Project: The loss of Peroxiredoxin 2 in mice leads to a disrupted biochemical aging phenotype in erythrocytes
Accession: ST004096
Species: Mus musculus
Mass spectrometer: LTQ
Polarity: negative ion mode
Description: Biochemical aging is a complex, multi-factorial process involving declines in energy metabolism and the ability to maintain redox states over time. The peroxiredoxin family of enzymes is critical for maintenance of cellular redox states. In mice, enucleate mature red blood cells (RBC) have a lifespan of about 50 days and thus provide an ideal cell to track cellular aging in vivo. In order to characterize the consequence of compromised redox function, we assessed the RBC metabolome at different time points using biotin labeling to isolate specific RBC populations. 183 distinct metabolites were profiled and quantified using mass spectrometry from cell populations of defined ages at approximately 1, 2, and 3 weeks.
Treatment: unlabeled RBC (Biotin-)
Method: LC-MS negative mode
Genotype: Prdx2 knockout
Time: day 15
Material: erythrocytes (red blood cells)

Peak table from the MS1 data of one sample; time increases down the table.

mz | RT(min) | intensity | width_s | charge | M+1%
554.3 | 5.76 | 5.6e3 | 3 | - | -
376.4 | 5.76 | 4.8e3 | 6 | - | -
336.4 | 5.76 | 3.4e3 | 5 | - | -
232.2 | 5.76 | 1.2e4 | 22 | - | -
423.3 | 5.76 | 1.1e4 | 10 | - | -
354.7 | 5.76 | 1.1e4 | 5 | - | -
511.5 | 5.76 | 1.0e4 | 4 | - | -
197.1 | 5.76 | 9.8e3 | 3 | - | -
819.0 | 5.76 | 8.0e3 | 3 | - | -
437.4 | 5.76 | 7.9e3 | 4 | - | -
326.4 | 5.76 | 7.6e3 | 9 | - | -
188.2 | 5.76 | 6.0e3 | 6 | - | -
744.5 | 5.76 | 4.7e3 | 5 | - | -
292.3 | 5.76 | 4.1e3 | 4 | - | -
349.3 | 5.76 | 2.7e3 | 3 | - | -
764.3 | 5.77 | 1.5e4 | 11 | - | -
236.2 | 5.77 | 1.3e4 | 6 | - | -
653.5 | 5.77 | 1.0e4 | 2 | - | -
691.0 | 5.77 | 9.4e3 | 4 | - | -
114.1 | 5.77 | 8.6e3 | 4 | - | -
401.6 | 5.77 | 7.6e3 | 11 | - | -
593.3 | 5.77 | 7.2e3 | 3 | - | -
485.1 | 5.77 | 7.2e3 | 3 | - | -
387.3 | 5.77 | 6.1e3 | 4 | - | -
235.2 | 5.77 | 6.0e3 | 5 | - | -
676.8 | 5.77 | 5.7e3 | 6 | - | -
358.2 | 5.77 | 5.4e3 | 5 | - | -
508.0 | 5.77 | 4.9e3 | 4 | - | -
901.8 | 5.77 | 4.6e3 | 2 | - | -
260.1 | 5.77 | 4.6e3 | 11 | - | -
745.5 | 5.77 | 4.2e3 | 3 | - | -
304.3 | 5.77 | 3.5e3 | 5 | - | -
633.2 | 5.78 | 1.5e4 | 3 | - | -
775.4 | 5.78 | 1.3e4 | 4 | - | -
234.2 | 5.78 | 5.9e3 | 13 | - | -
816.1 | 5.78 | 5.6e3 | 4 | - | -
678.7 | 5.78 | 4.8e3 | 2 | - | -
456.5 | 5.78 | 4.5e3 | 9 | - | -
750.7 | 5.78 | 4.5e3 | 3 | - | -
426.6 | 5.78 | 4.5e3 | 10 | - | -
522.5 | 5.78 | 2.8e3 | 6 | - | -
621.7 | 5.78 | 1.5e4 | 16 | - | -
628.4 | 5.78 | 1.4e4 | 6 | - | -
645.6 | 5.78 | 1.2e4 | 8 | - | -
413.0 | 5.78 | 1.2e4 | 8 | - | -
231.1 | 5.78 | 1.1e4 | 11 | - | -
747.5 | 5.78 | 1.0e4 | 9 | - | -
375.3 | 5.78 | 9.3e3 | 11 | - | -
682.7 | 5.78 | 7.0e3 | 7 | - | -
289.2 | 5.78 | 6.4e3 | 5 | - | -
590.4 | 5.78 | 5.4e3 | 4 | - | -
644.3 | 5.78 | 4.4e3 | 4 | - | -
202.2 | 5.78 | 4.2e3 | 9 | - | -
567.3 | 5.78 | 4.0e3 | 4 | - | -
498.0 | 5.79 | 1.3e4 | 2 | - | -
510.6 | 5.79 | 9.9e3 | 2 | - | -
467.3 | 5.79 | 9.7e3 | 2 | - | -
641.6 | 5.79 | 8.8e3 | 3 | - | -
468.6 | 5.79 | 5.9e3 | 5 | - | -
736.9 | 5.79 | 5.2e3 | 4 | - | -
378.4 | 5.79 | 4.9e3 | 3 | - | -
702.8 | 5.79 | 4.6e3 | 4 | - | -
204.2 | 5.79 | 3.7e3 | 7 | - | -
306.4 | 5.79 | 3.4e3 | 3 | - | -
863.2 | 5.79 | 1.1e4 | 7 | - | -
793.7 | 5.79 | 8.1e3 | 4 | - | -
639.7 | 5.79 | 7.9e3 | 3 | - | -
665.0 | 5.79 | 7.8e3 | 7 | - | -
738.7 | 5.79 | 6.6e3 | 3 | - | -
806.9 | 5.79 | 6.5e3 | 2 | - | -
683.3 | 5.79 | 5.7e3 | 2 | - | -
385.9 | 5.79 | 5.3e3 | 3 | - | -
216.3 | 5.79 | 4.4e3 | 11 | - | -
382.3 | 5.79 | 3.5e3 | 3 | - | -
492.4 | 5.79 | 3.1e3 | 3 | - | -
353.4 | 5.80 | 1.4e4 | 9 | - | -
888.1 | 5.80 | 1.3e4 | 3 | - | -
716.5 | 5.80 | 1.3e4 | 13 | - | -
383.4 | 5.80 | 7.0e3 | 3 | - | -
416.3 | 5.80 | 4.9e3 | 3 | - | -
828.4 | 5.80 | 4.2e3 | 3 | - | -
626.0 | 5.80 | 3.4e3 | 4 | - | -
497.3 | 5.81 | 8.9e3 | 4 | - | -
372.1 | 5.81 | 8.3e3 | 8 | - | -
803.7 | 5.81 | 5.9e3 | 5 | - | -
840.8 | 5.81 | 5.5e3 | 2 | - | -
192.2 | 5.81 | 5.3e3 | 20 | - | -
422.5 | 5.81 | 4.8e3 | 7 | - | -
688.6 | 5.81 | 4.3e3 | 6 | - | -
408.4 | 5.81 | 4.1e3 | 3 | - | -
328.7 | 5.82 | 1.4e4 | 10 | - | -
233.3 | 5.82 | 1.2e4 | 9 | - | -
506.7 | 5.82 | 1.1e4 | 3 | - | -
638.7 | 5.82 | 1.0e4 | 6 | - | -
607.5 | 5.82 | 6.3e3 | 3 | - | -
616.6 | 5.82 | 6.1e3 | 3 | - | -
465.4 | 5.82 | 5.5e3 | 7 | - | -
434.7 | 5.82 | 5.2e3 | 4 | - | -
767.5 | 5.82 | 1.1e4 | 11 | 1 | 57
667.1 | 5.82 | 1.0e4 | 5 | - | -
562.6 | 5.82 | 8.9e3 | 5 | - | -
696.9 | 5.82 | 7.2e3 | 4 | - | -
708.0 | 5.82 | 7.0e3 | 3 | - | -
695.0 | 5.82 | 7.0e3 | 4 | - | -
463.7 | 5.82 | 6.0e3 | 4 | - | -
679.0 | 5.82 | 5.7e3 | 5 | - | -
361.5 | 5.82 | 3.7e3 | 9 | - | -
571.2 | 5.82 | 2.8e3 | 7 | - | -
751.4 | 5.82 | 2.4e3 | 4 | - | -
748.5 | 5.83 | 1.4e4 | 11 | - | -
132.2 | 5.83 | 1.1e4 | 13 | - | -
327.3 | 5.83 | 8.6e3 | 3 | - | -
496.4 | 5.83 | 6.4e3 | 4 | - | -
366.5 | 5.83 | 6.2e3 | 3 | - | -
411.4 | 5.83 | 6.1e3 | 5 | - | -
427.5 | 5.83 | 6.0e3 | 2 | - | -
224.2 | 5.83 | 5.4e3 | 5 | - | -
611.2 | 5.83 | 5.4e3 | 12 | - | -
414.4 | 5.83 | 5.0e3 | 4 | - | -
385.3 | 5.83 | 4.6e3 | 4 | - | -
156.2 | 5.83 | 4.6e3 | 6 | - | -
238.3 | 5.83 | 3.5e3 | 5 | - | -
827.7 | 5.83 | 3.0e3 | 3 | - | -
618.8 | 5.84 | 1.6e4 | 5 | 1 | 55
660.7 | 5.84 | 1.3e4 | 13 | - | -
537.5 | 5.84 | 1.1e4 | 8 | 1 | 36
681.5 | 5.84 | 8.6e3 | 10 | - | -
453.3 | 5.84 | 7.8e3 | 6 | - | -
732.6 | 5.84 | 7.4e3 | 2 | - | -
142.2 | 5.84 | 6.1e3 | 5 | - | -
442.4 | 5.84 | 5.7e3 | 4 | - | -
654.3 | 5.84 | 4.4e3 | 2 | - | -
260.1 | 5.84 | 4.4e3 | 9 | - | -
501.3 | 5.84 | 4.3e3 | 3 | - | -
668.7 | 5.84 | 4.2e3 | 3 | - | -
623.7 | 5.84 | 4.1e3 | 4 | - | -
455.3 | 5.84 | 2.7e3 | 4 | - | -
579.5 | 5.84 | 8.9e3 | 2 | - | -
371.5 | 5.84 | 6.9e3 | 7 | - | -
360.4 | 5.84 | 6.8e3 | 12 | - | -
691.0 | 5.84 | 6.6e3 | 3 | - | -
239.2 | 5.84 | 6.4e3 | 10 | - | -
425.4 | 5.84 | 6.2e3 | 8 | - | -
919.3 | 5.84 | 3.1e3 | 3 | - | -
392.6 | 5.85 | 1.2e4 | 5 | - | -
694.2 | 5.85 | 9.7e3 | 5 | - | -
810.6 | 5.85 | 5.9e3 | 5 | - | -
610.7 | 5.85 | 5.3e3 | 2 | - | -
677.7 | 5.85 | 5.3e3 | 10 | - | -
843.4 | 5.86 | 1.4e4 | 3 | - | -
765.9 | 5.86 | 1.3e4 | 3 | - | -
144.2 | 5.86 | 1.1e4 | 25 | - | -
731.6 | 5.86 | 8.5e3 | 3 | - | -
822.3 | 5.86 | 6.6e3 | 6 | - | -
258.4 | 5.86 | 6.5e3 | 4 | - | -
374.4 | 5.86 | 6.2e3 | 10 | - | -
566.6 | 5.86 | 4.8e3 | 7 | - | -
240.2 | 5.86 | 4.3e3 | 9 | - | -
795.4 | 5.86 | 3.3e3 | 5 | - | -
489.9 | 5.86 | 3.0e3 | 2 | - | -
633.3 | 5.86 | 1.4e4 | 3 | - | -
460.5 | 5.86 | 1.0e4 | 5 | - | -
396.7 | 5.86 | 9.7e3 | 11 | - | -
721.7 | 5.86 | 8.5e3 | 10 | - | -
690.4 | 5.86 | 8.1e3 | 7 | - | -
300.4 | 5.86 | 7.8e3 | 14 | - | -
665.4 | 5.86 | 7.5e3 | 4 | - | -
217.1 | 5.86 | 7.3e3 | 4 | - | -
354.3 | 5.86 | 7.0e3 | 5 | - | -
160.2 | 5.86 | 7.0e3 | 11 | - | -
292.3 | 5.86 | 4.5e3 | 2 | - | -
827.0 | 5.86 | 4.3e3 | 4 | - | -
701.4 | 5.86 | 2.9e3 | 4 | - | -
666.5 | 5.87 | 1.3e4 | 7 | - | -
201.2 | 5.87 | 1.1e4 | 17 | - | -
296.4 | 5.87 | 6.9e3 | 2 | - | -
606.4 | 5.87 | 6.1e3 | 7 | - | -
534.6 | 5.87 | 6.0e3 | 3 | - | -
266.4 | 5.87 | 5.4e3 | 3 | - | -
838.5 | 5.87 | 4.2e3 | 4 | - | -
545.6 | 5.87 | 3.1e3 | 3 | - | -
771.7 | 5.87 | 2.5e3 | 4 | - | -
652.7 | 5.88 | 1.0e4 | 23 | - | -
411.8 | 5.88 | 8.9e3 | 4 | - | -
291.3 | 5.88 | 6.7e3 | 4 | - | -
118.2 | 5.88 | 5.6e3 | 13 | - | -
930.3 | 5.88 | 5.4e3 | 5 | - | -
640.7 | 5.88 | 4.2e3 | 3 | - | -
904.8 | 5.88 | 3.7e3 | 3 | - | -
782.4 | 5.88 | 3.3e3 | 3 | - | -
659.6 | 5.88 | 1.4e4 | 10 | - | -
368.5 | 5.88 | 1.2e4 | 3 | - | -
259.1 | 5.88 | 1.2e4 | 13 | - | -
749.5 | 5.88 | 1.0e4 | 6 | - | -
248.2 | 5.88 | 8.8e3 | 8 | - | -
818.1 | 5.88 | 8.5e3 | 3 | - | -
695.5 | 5.88 | 7.8e3 | 4 | - | -
356.8 | 5.88 | 7.6e3 | 11 | - | -
779.4 | 5.88 | 7.6e3 | 9 | - | -
805.2 | 5.88 | 7.3e3 | 8 | - | -
194.3 | 5.88 | 7.2e3 | 9 | - | -
379.3 | 5.88 | 6.4e3 | 4 | - | -
704.8 | 5.88 | 5.7e3 | 6 | - | -
668.2 | 5.88 | 5.6e3 | 3 | - | -
246.1 | 5.88 | 4.4e3 | 6 | - | -
449.5 | 5.88 | 3.5e3 | 2 | - | -
467.4 | 5.88 | 3.0e3 | 10 | - | -
634.0 | 5.89 | 1.5e4 | 13 | - | -
793.9 | 5.89 | 1.1e4 | 4 | - | -
535.7 | 5.89 | 1.0e4 | 5 | - | -
407.7 | 5.89 | 1.0e4 | 8 | - | -
714.6 | 5.89 | 6.8e3 | 3 | - | -
555.7 | 5.89 | 6.6e3 | 7 | - | -
607.3 | 5.89 | 6.0e3 | 9 | - | -
524.0 | 5.89 | 5.6e3 | 2 | - | -
688.1 | 5.89 | 4.8e3 | 3 | - | -
702.5 | 5.89 | 4.6e3 | 4 | - | -
807.0 | 5.89 | 4.4e3 | 2 | - | -
574.6 | 5.90 | 1.1e4 | 4 | - | -
481.4 | 5.90 | 1.1e4 | 2 | - | -
524.8 | 5.90 | 9.6e3 | 2 | - | -
691.6 | 5.90 | 9.1e3 | 4 | 1 | 71
180.1 | 5.90 | 8.7e3 | 20 | - | -
543.7 | 5.90 | 3.1e3 | 4 | - | -
556.1 | 5.90 | 1.6e4 | 3 | - | -
762.6 | 5.90 | 1.3e4 | 5 | - | -
645.9 | 5.90 | 1.1e4 | 6 | - | -
464.3 | 5.90 | 9.6e3 | 11 | - | -
828.4 | 5.90 | 9.3e3 | 4 | - | -
879.6 | 5.90 | 8.1e3 | 2 | - | -
804.3 | 5.90 | 8.1e3 | 4 | - | -
653.9 | 5.90 | 7.2e3 | 4 | - | -
865.8 | 5.90 | 6.1e3 | 3 | - | -
433.2 | 5.90 | 5.6e3 | 3 | - | -
508.6 | 5.90 | 5.3e3 | 4 | - | -
669.3 | 5.90 | 4.9e3 | 2 | - | -
366.4 | 5.90 | 4.7e3 | 6 | - | -
356.1 | 5.90 | 4.3e3 | 3 | - | -
699.7 | 5.90 | 3.9e3 | 7 | - | -
632.5 | 5.91 | 1.2e4 | 3 | - | -
557.1 | 5.91 | 1.1e4 | 2 | - | -
841.1 | 5.91 | 1.0e4 | 12 | - | -
363.6 | 5.91 | 9.9e3 | 3 | - | -
326.4 | 5.91 | 7.3e3 | 10 | - | -
597.6 | 5.91 | 5.3e3 | 4 | - | -
572.1 | 5.91 | 3.8e3 | 3 | - | -
462.5 | 5.92 | 1.5e4 | 3 | - | -
250.3 | 5.92 | 1.2e4 | 11 | - | -
313.4 | 5.92 | 1.2e4 | 4 | - | -
463.3 | 5.92 | 8.7e3 | 4 | - | -
140.2 | 5.92 | 4.2e3 | 7 | - | -
496.9 | 5.92 | 3.8e3 | 6 | - | -
784.5 | 5.92 | 3.6e3 | 5 | - | -
398.5 | 5.92 | 1.5e4 | 4 | - | -
475.4 | 5.92 | 1.4e4 | 5 | - | -
187.2 | 5.92 | 1.3e4 | 33 | - | -
843.5 | 5.92 | 1.1e4 | 4 | - | -
418.5 | 5.92 | 9.1e3 | 9 | - | -
796.5 | 5.92 | 6.8e3 | 6 | - | -
644.7 | 5.92 | 6.5e3 | 17 | - | -
430.8 | 5.92 | 6.2e3 | 4 | - | -
864.1 | 5.92 | 5.6e3 | 5 | 1 | 56
505.5 | 5.92 | 4.6e3 | 4 | - | -
676.8 | 5.92 | 4.5e3 | 4 | - | -
377.5 | 5.92 | 4.3e3 | 3 | - | -
349.3 | 5.92 | 2.6e3 | 2 | - | -
561.6 | 5.93 | 1.4e4 | 18 | - | -
707.5 | 5.93 | 1.1e4 | 2 | 1 | 55
464.6 | 5.93 | 9.5e3 | 4 | - | -
692.0 | 5.93 | 8.3e3 | 3 | - | -
595.3 | 5.93 | 7.4e3 | 3 | - | -
715.5 | 5.93 | 6.4e3 | 4 | - | -
521.5 | 5.93 | 5.7e3 | 2 | - | -
468.1 | 5.93 | 4.5e3 | 4 | - | -
741.7 | 5.93 | 2.0e3 | 3 | - | -
460.9 | 5.94 | 1.6e4 | 2 | - | -
830.4 | 5.94 | 1.4e4 | 10 | - | -
337.3 | 5.94 | 1.4e4 | 2 | - | -
667.7 | 5.94 | 1.2e4 | 1 | 1 | 46
666.6 | 5.94 | 1.1e4 | 2 | - | -
691.2 | 5.94 | 1.1e4 | 3 | - | -
338.5 | 5.94 | 9.7e3 | 2 | - | -
439.5 | 5.94 | 9.7e3 | 2 | - | -
473.0 | 5.94 | 8.7e3 | 3 | - | -
698.7 | 5.94 | 4.3e3 | 2 | - | -
494.6 | 5.94 | 3.9e3 | 17 | - | -
152.2 | 5.94 | 1.4e4 | 49 | - | -
619.9 | 5.94 | 9.9e3 | 4 | - | -
421.5 | 5.94 | 9.0e3 | 2 | - | -
442.3 | 5.94 | 5.6e3 | 7 | - | -
637.7 | 5.94 | 5.4e3 | 2 | - | -
391.2 | 5.94 | 5.2e3 | 5 | - | -
679.5 | 5.94 | 4.9e3 | 3 | - | -
432.6 | 5.94 | 4.6e3 | 4 | - | -
265.2 | 5.94 | 4.3e3 | 8 | - | -
304.4 | 5.94 | 3.9e3 | 6 | - | -
378.4 | 5.94 | 3.6e3 | 4 | - | -
746.6 | 5.94 | 3.5e3 | 6 | - | -
274.3 | 5.94 | 3.4e3 | 5 | - | -
493.3 | 5.94 | 2.8e3 | 4 | - | -
780.1 | 5.95 | 1.1e4 | 10 | - | -
693.1 | 5.95 | 7.9e3 | 4 | - | -
466.5 | 5.95 | 5.0e3 | 3 | - | -
289.6 | 5.95 | 4.2e3 | 6 | - | -
592.4 | 5.95 | 3.9e3 | 3 | - | -
433.6 | 5.95 | 3.4e3 | 4 | - | -
136.2 | 5.96 | 1.4e4 | 25 | - | -
866.1 | 5.96 | 8.0e3 | 5 | - | -
373.7 | 5.96 | 6.5e3 | 3 | - | -
224.1 | 5.96 | 6.5e3 | 4 | - | -
881.8 | 5.96 | 6.3e3 | 3 | - | -
655.4 | 5.96 | 6.1e3 | 3 | - | -
696.4 | 5.96 | 5.8e3 | 3 | - | -
675.8 | 5.96 | 5.6e3 | 16 | - | -
618.6 | 5.97 | 1.4e4 | 4 | - | -
413.4 | 5.97 | 6.4e3 | 8 | - | -
322.4 | 5.97 | 6.3e3 | 4 | - | -
262.3 | 5.97 | 6.1e3 | 6 | - | -
504.9 | 5.97 | 5.5e3 | 4 | - | -
412.3 | 5.97 | 4.9e3 | 3 | - | -
457.5 | 5.97 | 3.9e3 | 4 | - | -
266.4 | 5.97 | 2.3e3 | 2 | - | -
368.4 | 5.97 | 1.3e4 | 2 | - | -
661.7 | 5.97 | 1.2e4 | 10 | - | -
395.5 | 5.97 | 9.2e3 | 8 | - | -
826.2 | 5.97 | 8.0e3 | 11 | 1 | 77
854.4 | 5.97 | 5.9e3 | 5 | - | -
692.5 | 5.97 | 5.1e3 | 2 | - | -
240.2 | 5.97 | 4.3e3 | 24 | - | -
582.2 | 5.98 | 1.6e4 | 3 | 1 | 27
840.3 | 5.98 | 1.2e4 | 3 | - | -
419.5 | 5.98 | 8.9e3 | 15 | - | -
693.8 | 5.98 | 8.7e3 | 12 | - | -
883.1 | 5.98 | 8.6e3 | 6 | - | -
887.9 | 5.98 | 8.5e3 | 4 | - | -
324.6 | 5.98 | 6.9e3 | 3 | - | -
889.2 | 5.98 | 5.1e3 | 8 | - | -
867.2 | 5.98 | 5.1e3 | 6 | - | -
733.6 | 5.98 | 4.2e3 | 4 | - | -
400.3 | 5.99 | 1.5e4 | 8 | - | -
714.4 | 5.99 | 1.0e4 | 6 | - | -
775.6 | 5.99 | 8.5e3 | 8 | - | -
208.2 | 5.99 | 8.4e3 | 22 | - | -
606.8 | 5.99 | 7.1e3 | 6 | - | -
302.4 | 5.99 | 6.4e3 | 9 | - | -
868.2 | 5.99 | 6.2e3 | 5 | 1 | 82
930.0 | 5.99 | 6.1e3 | 7 | - | -
268.4 | 5.99 | 5.2e3 | 13 | - | -
424.3 | 5.99 | 5.2e3 | 5 | - | -
781.0 | 5.99 | 5.0e3 | 4 | 1 | 52
771.9 | 5.99 | 4.4e3 | 3 | - | -
247.2 | 5.99 | 3.5e3 | 18 | - | -
426.5 | 5.99 | 2.9e3 | 2 | - | -
420.5 | 5.99 | 1.1e4 | 12 | - | -
398.5 | 5.99 | 1.0e4 | 2 | - | -
878.4 | 5.99 | 6.8e3 | 4 | - | -
505.8 | 5.99 | 6.1e3 | 3 | - | -
272.3 | 5.99 | 5.6e3 | 25 | - | -
644.6 | 5.99 | 4.9e3 | 4 | - | -
388.7 | 5.99 | 3.9e3 | 3 | - | -
294.3 | 5.99 | 3.7e3 | 3 | - | -
386.3 | 5.99 | 2.9e3 | 5 | - | -
780.4 | 6.00 | 1.1e4 | 6 | - | -
397.4 | 6.00 | 9.7e3 | 11 | - | -
176.2 | 6.00 | 7.5e3 | 27 | - | -
223.2 | 6.00 | 6.9e3 | 3 | - | -
326.5 | 6.00 | 5.5e3 | 10 | - | -
236.3 | 6.00 | 4.3e3 | 7 | - | -
507.6 | 6.00 | 4.1e3 | 5 | - | -
246.2 | 6.00 | 3.8e3 | 16 | - | -
890.9 | 6.00 | 2.8e3 | 3 | - | -
540.4 | 6.01 | 1.6e4 | 2 | - | -
258.9 | 6.01 | 1.3e4 | 8 | - | -
645.7 | 6.01 | 1.3e4 | 5 | - | -
486.0 | 6.01 | 1.2e4 | 2 | 1 | 31
695.1 | 6.01 | 9.4e3 | 7 | - | -
610.6 | 6.01 | 8.1e3 | 7 | - | -
463.0 | 6.01 | 7.4e3 | 4 | - | -
216.3 | 6.01 | 6.6e3 | 8 | - | -
639.5 | 6.01 | 6.0e3 | 3 | - | -
265.3 | 6.01 | 5.7e3 | 18 | - | -
640.5 | 6.01 | 5.7e3 | 4 | 1 | 65
485.4 | 6.01 | 5.2e3 | 4 | - | -
713.4 | 6.01 | 4.1e3 | 5 | - | -
814.3 | 6.01 | 3.9e3 | 2 | - | -
451.5 | 6.01 | 3.1e3 | 5 | - | -
372.3 | 6.01 | 1.2e4 | 3 | - | -
574.5 | 6.01 | 8.5e3 | 2 | - | -
499.5 | 6.01 | 8.0e3 | 4 | - | -
338.7 | 6.01 | 7.8e3 | 2 | - | -
668.0 | 6.01 | 7.4e3 | 3 | - | -
380.6 | 6.01 | 7.1e3 | 2 | - | -
583.6 | 6.01 | 5.5e3 | 8 | - | -
275.1 | 6.01 | 5.0e3 | 9 | - | -
701.9 | 6.01 | 4.7e3 | 2 | - | -
658.7 | 6.01 | 4.3e3 | 2 | - | -
307.3 | 6.01 | 4.1e3 | 11 | - | -
288.9 | 6.01 | 3.7e3 | 3 | - | -
130.2 | 6.01 | 3.7e3 | 3 | - | -
506.7 | 6.02 | 1.3e4 | 5 | - | -
